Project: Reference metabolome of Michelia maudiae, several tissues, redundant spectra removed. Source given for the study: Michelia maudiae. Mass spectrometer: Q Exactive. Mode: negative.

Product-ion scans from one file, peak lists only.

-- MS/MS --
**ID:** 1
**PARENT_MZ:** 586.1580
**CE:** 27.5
ProductMz, I
58.0286, 0.21
59.0126, 0.01
70.0287, 0.03
72.0080, 0.02
91.0541, 0.02
93.0338, 0.02
133.0290, 0.02
135.0444, 0.22
136.0480, 0.01
137.0237, 0.01
147.0445, 0.11
161.0238, 0.05
164.0711, 0.36
165.0749, 0.02
179.0346, 0.19
206.0820, 1.00
207.0856, 0.06
250.0719, 0.01
335.0777, 0.21
336.0806, 0.01

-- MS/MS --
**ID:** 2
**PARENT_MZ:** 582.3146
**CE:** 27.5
ProductMz, I
59.0126, 0.01
61.9872, 1.00
133.0287, 0.01
135.0447, 0.01
149.0602, 0.10
161.0240, 0.03
392.1226, 0.03

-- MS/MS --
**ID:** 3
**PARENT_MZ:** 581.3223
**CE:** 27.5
ProductMz, I
59.0127, 0.03
61.9872, 1.00
78.9579, 0.01
279.2337, 0.06
280.2370, 0.08
281.2400, 0.05
282.2429, 0.03
505.3148, 0.01
506.3171, 0.01
507.3192, 0.05

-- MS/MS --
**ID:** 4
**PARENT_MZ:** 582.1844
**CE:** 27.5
ProductMz, I
59.0127, 0.01
61.9872, 1.00

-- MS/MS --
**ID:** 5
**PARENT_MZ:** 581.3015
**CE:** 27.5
ProductMz, I
59.0125, 0.01
63.9612, 0.01
71.0127, 0.06
73.0285, 0.01
78.9848, 0.06
79.9563, 0.10
80.9641, 0.66
85.0284, 0.03
87.0077, 0.02
94.9799, 0.17
96.9593, 0.01
97.0285, 0.01
101.0232, 0.03
106.9799, 0.03
122.9750, 0.05
125.0239, 0.03
134.9749, 0.05
136.9906, 0.01
148.9909, 0.06
152.9857, 0.07
164.9859, 0.10
182.9969, 0.03
206.9966, 0.03
225.0075, 0.17
243.0183, 0.02
281.2493, 0.03
299.0446, 0.03
581.3012, 1.00

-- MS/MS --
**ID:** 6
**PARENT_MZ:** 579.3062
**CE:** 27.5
ProductMz, I
59.0127, 0.03
61.9872, 1.00
78.9579, 0.01
277.2179, 0.05
278.2213, 0.08
279.2244, 0.05
280.2271, 0.03
503.2968, 0.01
504.3018, 0.02
505.3038, 0.04

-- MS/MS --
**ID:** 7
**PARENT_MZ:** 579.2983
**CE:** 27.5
ProductMz, I
78.9580, 0.20
91.0542, 0.04
93.0336, 0.02
96.9684, 0.05
103.0548, 0.03
105.0335, 0.06
115.0755, 0.20
117.0337, 0.36
119.0495, 0.85
120.0524, 0.04
121.0285, 0.07
145.0289, 1.00
146.0322, 0.05
147.0445, 0.48
152.9953, 0.31
162.0320, 0.04
163.0394, 0.29
223.0024, 0.03
241.0110, 0.10
263.0921, 0.10
263.2022, 0.13
271.0250, 0.06
300.0266, 0.13
315.0504, 0.05
315.1610, 0.76
316.1641, 0.07
385.4061, 0.03
427.1382, 0.06

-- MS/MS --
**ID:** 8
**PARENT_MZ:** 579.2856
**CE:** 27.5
ProductMz, I
71.0127, 0.08
73.0283, 0.01
78.9580, 0.01
78.9848, 0.05
79.9562, 0.10
80.9641, 0.65
85.0285, 0.03
87.0076, 0.02
94.9798, 0.15
96.9591, 0.21
97.0286, 0.01
101.0235, 0.02
106.9801, 0.03
122.9750, 0.05
125.0238, 0.03
134.9751, 0.04
148.9908, 0.06
152.9857, 0.07
164.9858, 0.12
182.9965, 0.02
206.9967, 0.04
210.0685, 0.03
211.0762, 0.12
225.0075, 0.16
243.0186, 0.02
279.2337, 0.03
299.0446, 0.03
579.2860, 1.00

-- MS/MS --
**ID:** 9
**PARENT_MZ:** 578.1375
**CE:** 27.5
ProductMz, I
59.0126, 0.28
64.0180, 0.02
71.0127, 0.09
73.0283, 0.08
83.0128, 0.02
85.0284, 0.02
87.0078, 0.02
89.0230, 0.05
97.0286, 0.03
99.0078, 0.23
101.0234, 0.09
113.0236, 0.02
122.0367, 0.02
125.0238, 0.05
126.0271, 0.02
131.0342, 0.02
134.0240, 0.02
150.0316, 0.21
161.0239, 0.02
162.0190, 0.02
180.0297, 0.05
191.0562, 0.03
289.0716, 0.02
290.0757, 0.01
408.0826, 0.02
492.1376, 0.08
534.1476, 1.00
535.1509, 0.13

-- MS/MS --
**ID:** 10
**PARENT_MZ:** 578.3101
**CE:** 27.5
ProductMz, I
78.9580, 0.09
140.0113, 0.04
153.1279, 0.06
163.1124, 0.01
165.1282, 0.05
170.0582, 0.01
179.1075, 0.03
181.1231, 0.20
182.1260, 0.01
196.0380, 0.02
197.1184, 0.03
199.1338, 1.00
200.1371, 0.05
214.0484, 0.04
215.1288, 0.04
300.0283, 0.01
363.2543, 0.05
381.2657, 0.04
396.1801, 0.26
397.1840, 0.02
578.3116, 0.43

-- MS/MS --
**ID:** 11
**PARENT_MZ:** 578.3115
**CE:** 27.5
ProductMz, I
78.9579, 0.14
96.9591, 0.01
133.0289, 0.01
135.0444, 0.02
140.0113, 0.05
151.0758, 0.01
161.0241, 0.06
170.0577, 0.04
196.0371, 0.03
214.0486, 0.06
233.1912, 0.02
235.2065, 0.02
247.0984, 0.02
251.2019, 0.11
277.1815, 0.85
278.1849, 0.07
279.1972, 0.34
280.2008, 0.03
295.1921, 1.00
296.1954, 0.09
300.0294, 0.02
331.1558, 0.12
363.2551, 0.16
364.2579, 0.02
381.2658, 0.07
492.2381, 0.20
493.2425, 0.02
578.3112, 0.63

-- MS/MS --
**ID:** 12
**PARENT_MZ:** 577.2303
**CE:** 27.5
ProductMz, I
59.0127, 0.53
71.0127, 0.22
72.9921, 0.01
73.0284, 0.22
83.0128, 0.08
85.0285, 0.03
87.0079, 0.01
89.0234, 0.06
101.0235, 0.25
113.0236, 0.11
119.0344, 0.04
125.0236, 0.01
131.0342, 0.03
135.0445, 0.15
143.0343, 0.04
149.0450, 0.03
161.0450, 0.08
163.0396, 1.00
164.0434, 0.04
178.0632, 0.77
179.0689, 0.06
193.0868, 0.86
194.0901, 0.05
221.0663, 0.01
323.1140, 0.01
341.1249, 0.04

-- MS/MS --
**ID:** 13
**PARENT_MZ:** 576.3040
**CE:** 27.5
ProductMz, I
61.9872, 1.00
277.2183, 0.01
278.2212, 0.03
279.2242, 0.02
280.2272, 0.01

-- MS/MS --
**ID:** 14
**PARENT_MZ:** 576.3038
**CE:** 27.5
ProductMz, I
59.0127, 0.01
61.9872, 1.00
69.9987, 0.01
277.2176, 0.03
278.2212, 0.04
279.2239, 0.03
280.2269, 0.02

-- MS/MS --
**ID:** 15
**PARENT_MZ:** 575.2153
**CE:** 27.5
ProductMz, I
59.0126, 0.08
71.0127, 0.03
89.0234, 0.04
96.9591, 0.04
101.0235, 0.04
113.0237, 0.01
117.0338, 0.25
118.0372, 0.01
119.0347, 0.03
119.0494, 0.11
145.0289, 1.00
146.0323, 0.05
161.0236, 0.01
163.0397, 0.03
429.1782, 0.01
575.2142, 0.19

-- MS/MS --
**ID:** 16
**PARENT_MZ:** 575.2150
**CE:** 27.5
ProductMz, I
59.0126, 0.08
61.9872, 0.01
71.0127, 0.03
89.0234, 0.04
101.0235, 0.03
113.0236, 0.01
117.0338, 0.24
118.0369, 0.01
119.0349, 0.03
119.0494, 0.12
145.0289, 1.00
146.0323, 0.05
161.0239, 0.02
163.0396, 0.03
575.2145, 0.19

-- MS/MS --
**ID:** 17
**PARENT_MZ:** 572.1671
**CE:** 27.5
ProductMz, I
59.0127, 0.02
61.9872, 0.05
71.0127, 0.02
79.9563, 1.00
80.9641, 0.13
94.9798, 0.02
111.9463, 0.04
122.9751, 0.02
133.0289, 0.02
134.9749, 0.01
136.9908, 0.01
152.9857, 0.02
161.0240, 0.04
161.0446, 0.01
164.9861, 0.01
206.9967, 0.02
225.0075, 0.07
241.0026, 0.05
243.0182, 0.01
299.0451, 0.04
371.0656, 0.01
399.0971, 0.03
441.1443, 0.05
474.1431, 0.01
497.1718, 0.02
525.1655, 0.03
526.1725, 0.02
572.1685, 0.02

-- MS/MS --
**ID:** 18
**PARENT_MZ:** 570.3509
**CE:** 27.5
ProductMz, I
61.9872, 1.00

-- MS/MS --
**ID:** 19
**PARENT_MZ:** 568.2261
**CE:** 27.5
ProductMz, I
59.0127, 0.79
61.9872, 1.00
71.0127, 0.29
73.0283, 0.10
83.0129, 0.06
85.0284, 0.17
89.0234, 0.12
97.0284, 0.04
99.0076, 0.04
101.0235, 0.31
109.0650, 0.17
113.0237, 0.13
135.0444, 0.04
159.0287, 0.04
161.0238, 0.07
161.0450, 0.12
163.1123, 0.09
207.1026, 0.70
208.1056, 0.04
225.1133, 0.27
253.0931, 0.18
345.3018, 0.08
346.3054, 0.04
461.2039, 0.25
462.2082, 0.04
507.3548, 0.54
508.3583, 0.69
509.3604, 0.05

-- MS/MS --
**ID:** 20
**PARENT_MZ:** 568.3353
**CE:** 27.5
ProductMz, I
59.0126, 0.02
61.9872, 1.00
71.0128, 0.01
135.0448, 0.01
161.0240, 0.02
450.2792, 0.01

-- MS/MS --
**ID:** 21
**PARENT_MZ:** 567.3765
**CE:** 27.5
ProductMz, I
57.0334, 0.02
59.0127, 0.71
61.9872, 0.60
71.0127, 0.29
72.9920, 0.02
73.0285, 0.10
83.0128, 0.04
85.0285, 0.15
88.9869, 0.02
89.0234, 0.08
95.0130, 0.02
99.0079, 0.03
101.0235, 0.20
111.0081, 0.02
113.0235, 0.12
119.0344, 0.02
125.0232, 0.03
135.0443, 0.04
137.0233, 0.02
141.0166, 0.02
159.0289, 0.02
161.0241, 0.08
161.0448, 0.11
179.0342, 0.02
345.3012, 0.07
507.3546, 1.00
508.3587, 0.18
531.2825, 0.04

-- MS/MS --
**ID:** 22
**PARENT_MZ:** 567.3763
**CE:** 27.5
ProductMz, I
55.0176, 0.02
57.0333, 0.03
59.0127, 0.43
61.9872, 0.18
71.0127, 0.24
73.0283, 0.10
78.9579, 0.03
83.0128, 0.05
85.0284, 0.12
87.0078, 0.01
88.9869, 0.01
89.0234, 0.03
95.0126, 0.02
99.0079, 0.05
101.0235, 0.21
111.0079, 0.03
113.0236, 0.10
125.0231, 0.01
133.0288, 0.01
135.0442, 0.01
159.0294, 0.03
161.0238, 0.03
161.0452, 0.07
179.0350, 0.01
345.3012, 0.07
346.3040, 0.02
507.3549, 1.00
508.3580, 0.16

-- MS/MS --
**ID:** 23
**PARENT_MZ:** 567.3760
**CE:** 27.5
ProductMz, I
55.0177, 0.01
57.0334, 0.02
59.0127, 0.42
61.9872, 0.15
71.0127, 0.24
72.9919, 0.02
73.0284, 0.09
78.9579, 0.01
83.0131, 0.04
85.0284, 0.14
87.0078, 0.01
89.0234, 0.04
95.0129, 0.03
97.0284, 0.01
99.0079, 0.02
101.0235, 0.19
111.0079, 0.02
113.0235, 0.10
133.0287, 0.02
135.0444, 0.02
159.0291, 0.02
161.0241, 0.05
161.0450, 0.06
345.3018, 0.08
346.3038, 0.01
453.1770, 0.01
507.3546, 1.00
508.3578, 0.19

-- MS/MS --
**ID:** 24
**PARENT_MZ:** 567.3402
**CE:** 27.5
ProductMz, I
59.0127, 0.07
61.9872, 0.09
71.0127, 0.11
72.9919, 0.01
73.0283, 0.03
83.0128, 0.02
85.0284, 0.05
87.0076, 0.01
88.9870, 0.03
89.0235, 0.02
99.0077, 0.01
101.0235, 0.05
113.0236, 0.03
125.0233, 0.01
135.0656, 0.05
145.0287, 0.02
161.0241, 0.02
269.2127, 0.03
287.2235, 0.24
288.2267, 0.02
431.2660, 0.14
432.2695, 0.02
449.2766, 1.00
450.2802, 0.13
531.2834, 0.02

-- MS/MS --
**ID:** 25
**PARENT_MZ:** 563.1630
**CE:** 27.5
ProductMz, I
59.0125, 0.01
60.9919, 0.16
71.0126, 0.01
72.9920, 0.01
87.0076, 0.01
88.0028, 0.02
88.9870, 1.00
89.0234, 0.03
89.9904, 0.01
135.0447, 0.01
149.0602, 0.15
150.0639, 0.01
161.0237, 0.02
311.1139, 0.05

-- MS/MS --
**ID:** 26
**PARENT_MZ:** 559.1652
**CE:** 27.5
ProductMz, I
59.0126, 0.01
78.9580, 0.03
79.9563, 0.03
96.9591, 1.00
145.0288, 0.03
277.2182, 0.04
461.1974, 0.01
559.1662, 0.05

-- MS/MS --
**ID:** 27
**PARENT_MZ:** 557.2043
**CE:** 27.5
ProductMz, I
59.0127, 0.10
61.9872, 0.05
71.0127, 0.15
73.0284, 0.04
85.0285, 0.09
89.0234, 0.04
101.0235, 0.06
113.0236, 0.09
117.0338, 0.27
119.0495, 0.29
145.0289, 1.00
146.0321, 0.05
159.0443, 0.02
161.0240, 0.02
161.0605, 0.02
163.0396, 0.24
173.0604, 0.03
187.0399, 0.04
187.0761, 0.11
201.0557, 0.03
202.0634, 0.19
205.0512, 0.02
231.1029, 0.12
249.1136, 0.02
393.1565, 0.39
394.1602, 0.05
411.1669, 0.13
557.2046, 0.58

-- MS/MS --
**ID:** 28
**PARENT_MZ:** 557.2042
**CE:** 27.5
ProductMz, I
59.0127, 0.10
61.9872, 0.02
71.0127, 0.16
73.0283, 0.04
85.0284, 0.09
89.0233, 0.04
95.0128, 0.03
101.0235, 0.06
113.0236, 0.08
117.0338, 0.25
119.0495, 0.32
133.0287, 0.02
145.0289, 1.00
146.0321, 0.05
161.0244, 0.03
161.0603, 0.02
163.0396, 0.24
173.0604, 0.03
187.0398, 0.03
187.0761, 0.13
201.0557, 0.03
202.0633, 0.21
231.1028, 0.13
249.1132, 0.03
393.1563, 0.39
394.1600, 0.04
411.1670, 0.13
557.2047, 0.64

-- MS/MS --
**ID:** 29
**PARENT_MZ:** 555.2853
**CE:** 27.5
ProductMz, I
59.0126, 0.01
63.9612, 0.01
71.0127, 0.07
73.0283, 0.02
78.9848, 0.06
79.9562, 0.08
80.9641, 0.62
85.0284, 0.02
87.0076, 0.02
94.9798, 0.16
96.9590, 0.01
97.0285, 0.02
101.0234, 0.03
106.9799, 0.03
122.9750, 0.05
125.0236, 0.03
134.9751, 0.04
136.9907, 0.02
148.9908, 0.06
152.9858, 0.08
164.9858, 0.11
182.9967, 0.02
206.9968, 0.04
225.0074, 0.20
243.0187, 0.02
255.2332, 0.03
299.0445, 0.04
555.2853, 1.00

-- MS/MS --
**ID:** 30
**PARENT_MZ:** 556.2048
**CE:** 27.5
ProductMz, I
59.0126, 0.03
61.9872, 1.00
71.0127, 0.03
73.0284, 0.01
85.0286, 0.01
101.0235, 0.02
113.0236, 0.01
117.0338, 0.01
125.0234, 0.02
133.0288, 0.14
135.0445, 0.04
161.0239, 0.79
162.0272, 0.05
179.0348, 0.04
211.0762, 0.02
212.0795, 0.01
493.2091, 0.81
494.2127, 0.11

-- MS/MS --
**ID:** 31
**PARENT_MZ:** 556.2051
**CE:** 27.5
ProductMz, I
59.0127, 0.04
61.9872, 1.00
71.0128, 0.03
85.0285, 0.01
89.0233, 0.01
101.0233, 0.02
113.0234, 0.01
125.0239, 0.01
133.0289, 0.15
135.0445, 0.05
161.0239, 0.69
162.0275, 0.03
179.0346, 0.03
211.0763, 0.04
212.0791, 0.02
493.2091, 0.96
494.2124, 0.14
519.1884, 0.01
520.1925, 0.01

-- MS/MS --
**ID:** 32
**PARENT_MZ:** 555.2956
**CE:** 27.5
ProductMz, I
57.0334, 0.12
59.0126, 0.06
61.9872, 0.22
71.0127, 0.03
73.0285, 0.02
85.0649, 0.04
97.0651, 0.02
99.0808, 0.02
101.0235, 0.03
125.0240, 0.09
133.0289, 0.04
135.0446, 0.04
143.1072, 0.09
150.0314, 0.04
161.0238, 0.12
165.0556, 0.04
167.0349, 0.02
195.0664, 0.03
229.1811, 0.15
240.0800, 0.02
271.0979, 0.02
313.2762, 0.07
357.2654, 1.00
358.2695, 0.10
392.1227, 0.02
493.2047, 0.06
511.2370, 0.02
555.2960, 0.36

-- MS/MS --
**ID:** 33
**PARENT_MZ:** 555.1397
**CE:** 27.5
ProductMz, I
78.9580, 0.05
79.9563, 0.02
96.9592, 1.00
149.0603, 0.05

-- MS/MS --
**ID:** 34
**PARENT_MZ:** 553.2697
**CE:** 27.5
ProductMz, I
59.0126, 0.11
71.0127, 0.07
78.9580, 0.10
78.9848, 0.06
79.9563, 0.09
80.9641, 0.64
85.0284, 0.02
94.9799, 0.16
96.9591, 0.02
101.0234, 0.02
106.9800, 0.03
121.0285, 0.04
122.9751, 0.06
125.0236, 0.03
134.9750, 0.04
148.9907, 0.06
152.9855, 0.08
152.9957, 0.02
164.9858, 0.11
182.9967, 0.03
206.9970, 0.03
224.0692, 0.04
225.0075, 0.22
255.2332, 0.54
299.0438, 0.03
317.0556, 0.04
480.3104, 0.36
553.2695, 1.00

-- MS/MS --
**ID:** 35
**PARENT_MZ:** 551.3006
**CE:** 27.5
ProductMz, I
78.9579, 0.26
96.9685, 0.04
121.0287, 0.02
150.9798, 0.01
152.9952, 0.46
179.0103, 0.01
197.0219, 0.15
271.0595, 0.16
279.2336, 1.00
280.2367, 0.10
289.0674, 0.01
551.2999, 0.65

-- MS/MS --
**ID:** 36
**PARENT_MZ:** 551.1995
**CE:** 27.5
ProductMz, I
58.0048, 0.05
59.0127, 1.00
69.0334, 0.07
71.0127, 0.66
72.9919, 0.08
73.0284, 0.21
81.0336, 0.05
83.0128, 0.08
85.0285, 0.22
87.0079, 0.03
89.0234, 0.39
97.0285, 0.11
99.0078, 0.04
101.0235, 0.50
103.0392, 0.42
113.0235, 0.04
119.0342, 0.21
125.0237, 0.52
127.0392, 0.05
143.0347, 0.05
145.0499, 0.09
153.0188, 0.38
163.0608, 0.55
168.0424, 0.24
183.0660, 0.08
205.0719, 0.03
247.0826, 0.12
307.1042, 0.46

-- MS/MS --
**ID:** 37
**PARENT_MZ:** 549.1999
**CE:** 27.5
ProductMz, I
59.0126, 0.23
71.0127, 0.15
72.9920, 0.19
88.9870, 0.16
89.0234, 0.23
91.0026, 0.18
101.0235, 0.08
113.0236, 0.05
119.0341, 0.06
136.0158, 0.17
149.0602, 1.00
150.0637, 0.06
151.0395, 0.24
166.0268, 0.11
181.0502, 0.16
268.0751, 0.06
280.0746, 0.05
283.0980, 0.05
308.0703, 0.05
309.0764, 0.05
323.0929, 0.12
339.0880, 0.35
354.1113, 0.09
369.1350, 0.51
370.1398, 0.07
387.1453, 0.40
388.1475, 0.05
457.1732, 0.07

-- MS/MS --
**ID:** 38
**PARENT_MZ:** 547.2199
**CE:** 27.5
ProductMz, I
59.0127, 0.04
71.0127, 0.03
85.0284, 0.01
89.0235, 0.02
101.0235, 0.01
117.0337, 0.01
119.0495, 0.01
132.0204, 0.01
133.0288, 0.30
134.0326, 0.01
135.0445, 0.10
153.0910, 0.01
161.0239, 1.00
162.0272, 0.05
163.0397, 0.02
177.0552, 0.01
179.0346, 0.06
205.1234, 0.01
547.2195, 0.78

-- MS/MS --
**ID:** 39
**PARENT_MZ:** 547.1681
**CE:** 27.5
ProductMz, I
59.0126, 0.03
60.9919, 0.14
71.0128, 0.02
72.9920, 0.01
88.9870, 1.00
89.0232, 0.02
89.9907, 0.01
101.0235, 0.01
149.0603, 0.11
150.0635, 0.02
457.1719, 0.01

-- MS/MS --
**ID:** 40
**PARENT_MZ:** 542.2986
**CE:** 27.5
ProductMz, I
59.0126, 0.08
61.9870, 0.02
71.0127, 0.06
85.0283, 0.01
89.0234, 0.07
101.0235, 0.08
109.0649, 0.01
113.0238, 0.04
119.0339, 0.02
137.0963, 0.01
161.0238, 0.03
161.0443, 0.03
168.1026, 0.06
174.1285, 0.02
220.1340, 0.01
236.1296, 0.01
242.1918, 0.01
244.2072, 0.05
253.0932, 0.30
254.0966, 0.02
270.1868, 0.05
288.1975, 0.20
289.2035, 0.03
306.2081, 1.00
307.2117, 0.10
542.2941, 0.03

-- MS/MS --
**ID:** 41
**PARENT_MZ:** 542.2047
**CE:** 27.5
ProductMz, I
61.9872, 1.00

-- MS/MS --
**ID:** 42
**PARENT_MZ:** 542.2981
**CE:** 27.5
ProductMz, I
59.0126, 0.11
61.9872, 0.01
71.0127, 0.08
73.0284, 0.01
85.0285, 0.02
87.0075, 0.01
89.0233, 0.06
101.0235, 0.07
113.0235, 0.04
119.0344, 0.03
161.0457, 0.03
179.0558, 0.01
209.1186, 0.03
211.1344, 0.01
245.1912, 0.01
253.0933, 0.36
254.0969, 0.02
276.2104, 0.04
288.1974, 0.06
289.1809, 0.08
306.2082, 1.00
307.1887, 0.04
307.2124, 0.07
542.2984, 0.06

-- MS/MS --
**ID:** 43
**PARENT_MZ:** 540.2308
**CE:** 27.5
ProductMz, I
61.9871, 1.00

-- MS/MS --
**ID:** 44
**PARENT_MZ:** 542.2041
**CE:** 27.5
ProductMz, I
61.9872, 1.00
119.0494, 0.01
163.0395, 0.01
479.2090, 0.01

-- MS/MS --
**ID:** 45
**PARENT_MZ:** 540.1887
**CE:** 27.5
ProductMz, I
59.0127, 0.01
61.9872, 0.93
70.0133, 0.02
117.0337, 0.04
133.0289, 0.06
134.0366, 0.01
135.0444, 0.02
137.0238, 0.01
145.0288, 0.47
146.0323, 0.02
161.0239, 0.29
162.0274, 0.01
179.0348, 0.02
315.1614, 0.02
331.1557, 0.39
332.1584, 0.05
477.1927, 1.00
478.1967, 0.17

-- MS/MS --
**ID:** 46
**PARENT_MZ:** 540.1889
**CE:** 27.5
ProductMz, I
61.9872, 1.00
161.0241, 0.01

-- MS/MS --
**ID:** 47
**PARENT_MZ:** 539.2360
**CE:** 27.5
ProductMz, I
59.0127, 0.67
71.0127, 0.75
73.0284, 0.17
83.0128, 0.09
85.0285, 0.26
89.0234, 0.49
99.0078, 0.06
101.0235, 0.53
113.0236, 0.29
119.0342, 0.15
122.0368, 0.07
133.0287, 0.09
135.0444, 0.05
149.0239, 0.14
149.0447, 0.06
150.0318, 0.43
161.0241, 0.18
161.0446, 0.15
165.0553, 0.38
179.0557, 0.07
195.0661, 0.21
343.1404, 0.09
347.1718, 0.68
477.1405, 0.08
479.2144, 1.00
480.2169, 0.11
491.1939, 0.43
492.1954, 0.07

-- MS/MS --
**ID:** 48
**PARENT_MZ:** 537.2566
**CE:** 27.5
ProductMz, I
58.0046, 0.03
59.0126, 0.84
71.0127, 0.32
72.9920, 0.05
73.0284, 0.27
85.0284, 0.16
87.0077, 0.08
87.0444, 0.03
89.0234, 0.29
101.0235, 0.61
103.0391, 0.22
109.0287, 0.04
113.0236, 0.06
115.0394, 0.04
119.0342, 0.10
125.0237, 0.04
131.0343, 0.09
135.0445, 0.04
143.0344, 0.12
145.0502, 0.07
153.0188, 0.03
163.0607, 1.00
164.0642, 0.03
205.0716, 0.20
265.0934, 0.13
315.1094, 0.04
325.1145, 0.04
477.2357, 0.06

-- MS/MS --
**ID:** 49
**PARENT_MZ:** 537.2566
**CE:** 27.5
ProductMz, I
55.0177, 0.03
57.0333, 0.02
58.0048, 0.01
59.0126, 0.23
61.9872, 0.02
71.0127, 0.32
73.0283, 0.16
83.0129, 0.06
85.0284, 0.14
87.0078, 0.02
89.0235, 0.09
95.0128, 0.03
99.0078, 0.04
101.0235, 0.28
113.0236, 0.13
119.0343, 0.04
125.0237, 0.04
135.0447, 0.02
143.0345, 0.02
159.0294, 0.02
161.0235, 0.03
161.0451, 0.18
315.1107, 0.01
315.1816, 0.20
316.1852, 0.03
429.7854, 0.01
477.2350, 1.00
478.2388, 0.16

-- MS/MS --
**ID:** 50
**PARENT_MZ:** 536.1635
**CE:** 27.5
ProductMz, I
59.0126, 0.02
61.9872, 1.00
71.0127, 0.01
89.0234, 0.02
161.0240, 0.02

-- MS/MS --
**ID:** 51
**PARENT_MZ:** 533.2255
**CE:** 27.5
ProductMz, I
59.0127, 1.00
61.9872, 0.05
71.0127, 0.41
72.9919, 0.03
73.0284, 0.23
83.0129, 0.06
85.0284, 0.19
87.0076, 0.03
89.0234, 0.15
95.0129, 0.04
99.0078, 0.11
101.0235, 0.28
113.0236, 0.19
119.0343, 0.04
125.0236, 0.04
133.0288, 0.06
135.0443, 0.07
146.0364, 0.09
161.0241, 0.16
161.0450, 0.15
161.0602, 0.08
211.1333, 0.04
315.1814, 0.11
371.1125, 0.04
447.2230, 0.25
448.2269, 0.04
489.2338, 0.90
490.2372, 0.12
